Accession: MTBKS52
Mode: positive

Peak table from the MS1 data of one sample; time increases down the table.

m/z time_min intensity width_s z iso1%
141.959 9.75 5.6e1 15 - -
241.882 9.75 3.0e1 20 - -
143.957 9.75 2.1e1 8 - -
144.984 9.75 9.1e0 6 - -
111.979 9.76 2.2e1 8 - -
154.994 9.76 1.6e1 3 - -
158.000 9.78 1.7e1 5 - -
258.885 9.78 1.4e1 3 - -
113.015 9.78 1.2e1 6 - -
117.935 9.80 9.9e0 7 - -
143.961 9.82 2.2e1 6 - -
169.979 9.83 2.0e1 4 - -
100.009 9.83 1.0e1 6 - -
154.991 9.86 2.4e1 3 - -
113.012 9.87 1.8e1 6 - -
183.081 9.87 1.7e1 6 - -
112.517 9.88 1.1e1 5 - -
110.017 9.89 3.0e1 23 - -
111.985 9.89 2.1e1 6 - -
943.460 9.89 1.1e1 4 - -
258.884 9.90 1.8e1 4 - -
139.989 9.91 2.8e1 7 - -
159.963 9.91 2.1e1 5 - -
158.000 9.91 1.7e1 6 - -
113.016 9.92 1.2e1 4 - -
113.964 9.93 5.4e1 4 - -
171.988 9.93 1.5e1 5 - -
126.966 9.94 1.3e1 5 - -
1179.146 9.94 8.1e0 5 - -
110.516 9.94 8.1e0 6 - -
140.958 9.97 1.2e1 6 - -
183.072 9.97 1.0e1 3 - -
172.974 9.97 9.1e0 4 - -
143.961 9.99 2.7e1 3 - -
303.881 9.99 1.3e1 5 - -
182.978 10.00 2.2e1 5 - -
114.972 10.00 1.3e1 9 - -
112.513 10.02 1.5e1 10 - -
165.980 10.02 9.7e0 4 - -
258.887 10.03 2.4e1 5 - -
